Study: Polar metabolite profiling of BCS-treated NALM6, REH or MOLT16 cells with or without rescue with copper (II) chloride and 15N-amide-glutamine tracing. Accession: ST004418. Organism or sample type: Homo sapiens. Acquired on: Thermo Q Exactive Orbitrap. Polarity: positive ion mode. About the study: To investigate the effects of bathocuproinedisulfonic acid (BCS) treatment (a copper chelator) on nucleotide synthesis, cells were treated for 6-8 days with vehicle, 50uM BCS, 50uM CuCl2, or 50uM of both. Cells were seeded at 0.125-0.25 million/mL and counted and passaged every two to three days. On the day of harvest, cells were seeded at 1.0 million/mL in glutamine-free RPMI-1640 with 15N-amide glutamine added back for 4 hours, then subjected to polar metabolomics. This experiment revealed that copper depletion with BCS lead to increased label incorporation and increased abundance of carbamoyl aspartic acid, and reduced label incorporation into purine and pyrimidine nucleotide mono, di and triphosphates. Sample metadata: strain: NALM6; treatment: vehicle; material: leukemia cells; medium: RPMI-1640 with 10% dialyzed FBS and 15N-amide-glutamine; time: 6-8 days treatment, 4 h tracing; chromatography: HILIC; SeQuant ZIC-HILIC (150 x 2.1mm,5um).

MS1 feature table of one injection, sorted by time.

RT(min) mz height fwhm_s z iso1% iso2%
7.31 244.093 1.1e5 15 - - -
7.31 433.107 1.1e5 13 - - -
7.31 125.035 8.2e4 13 - - -
7.31 391.097 8.0e4 9 - - -
7.31 205.191 7.6e4 90 - - -
7.31 363.138 7.6e4 22 - - -
7.31 310.175 7.3e4 6 - - -
7.31 142.086 6.6e4 24 - - -
7.31 256.175 6.3e4 9 - - -
7.31 221.113 6.3e4 76 - - -
7.31 336.091 6.1e4 12 - - -
7.34 229.081 6.2e5 13 1 10 -
7.34 217.118 3.3e5 16 - - -
7.34 241.117 1.6e5 16 - - -
7.34 359.252 1.3e5 22 - - -
7.34 266.086 9.6e4 19 - - -
7.34 176.092 9.4e4 37 - - -
7.34 155.010 9.2e4 7 - - -
7.34 326.106 9.0e4 9 - - -
7.34 404.117 8.3e4 15 - - -
7.34 293.085 7.7e4 25 - - -
7.34 181.061 7.2e4 15 - - -
7.34 137.035 6.6e4 7 - - -
7.34 399.102 6.5e4 10 - - -
7.34 158.118 5.6e4 12 - - -
7.34 315.080 5.5e4 9 - - -
7.34 384.294 5.4e4 104 - - -
7.34 149.071 5.3e4 15 - - -
7.36 778.510 1.1e5 24 - - -
7.36 121.088 8.9e4 21 - - -
7.36 347.096 8.6e4 13 - - -
7.36 506.347 7.6e4 19 - - -
7.36 261.107 6.7e4 28 - - -
7.36 286.054 6.3e4 9 - - -
7.39 203.075 7.3e4 18 - - -
7.39 164.144 7.2e4 52 - - -
7.39 279.100 6.4e4 18 - - -
7.41 384.151 5.3e5 12 1 13 -
7.41 178.159 8.6e4 77 - - -
7.41 276.089 8.2e4 29 - - -
7.41 211.169 6.2e4 10 - - -
7.44 319.063 3.9e5 34 - - -
7.44 228.050 2.8e5 15 - - -
7.44 174.998 1.7e5 12 - - -
7.44 189.124 1.6e5 15 - - -
7.44 163.112 1.5e5 143 - - -
7.44 341.046 1.3e5 15 - - -
7.44 463.088 1.3e5 12 - - -
7.44 485.070 1.3e5 16 - - -
7.44 194.103 1.1e5 19 - - -
7.44 213.123 1.0e5 77 - - -
7.44 323.079 8.8e4 16 - - -
7.44 632.966 8.6e4 21 - - -
7.44 442.098 8.1e4 13 - - -
7.44 297.133 7.2e4 162 - - -
7.44 451.006 7.2e4 7 - - -
7.44 100.076 7.1e4 136 - - -
7.44 779.513 6.3e4 15 - - -
7.44 219.174 5.8e4 9 - - -
7.44 203.062 5.5e4 43 - - -
7.44 172.170 5.3e4 15 - - -
7.46 760.577 5.3e5 6 - - -
7.46 786.594 2.4e5 7 1 56 -
7.46 174.076 1.6e5 87 - - -
7.46 352.319 1.6e5 7 - - -
7.46 344.057 1.1e5 45 - - -
7.46 506.256 1.0e5 22 - - -
7.46 209.154 6.5e4 13 - - -
7.49 137.082 2.5e5 16 - - -
7.49 786.159 2.2e5 15 1 40 45
7.49 149.044 1.4e5 18 - - -
7.49 113.035 1.3e5 15 - - -
7.49 349.038 8.0e4 21 - - -
7.49 149.082 7.3e4 65 - - -
7.49 148.087 6.8e4 19 - - -
7.51 322.075 5.6e5 22 - - -
7.51 192.087 5.3e5 24 - - -
7.51 367.048 4.1e5 25 - - -
7.51 289.071 3.3e5 27 - - -
7.51 126.103 3.2e5 7 - - -
7.51 206.102 2.6e5 24 - - -
7.51 112.087 2.5e5 15 - - -
7.51 151.098 2.4e5 15 - - -
7.51 155.034 2.3e5 24 - - -
7.51 122.071 2.3e5 12 - - -
7.51 381.043 2.1e5 15 - - -
7.51 141.018 2.1e5 18 - - -
7.51 499.067 2.0e5 19 - - -
7.51 173.045 1.8e5 22 - - -
7.51 555.110 1.5e5 16 - - -
7.51 421.036 1.4e5 12 - - -
7.51 366.051 1.1e5 24 - - -
7.51 138.103 1.1e5 18 - - -
7.51 163.098 1.1e5 30 - - -
7.51 139.098 1.1e5 15 - - -
7.51 91.054 1.0e5 25 - - -
7.51 288.075 1.0e5 13 - - -
7.51 192.117 1.0e5 6 - - -
7.51 281.139 9.7e4 65 - - -
7.51 154.098 9.2e4 76 - - -
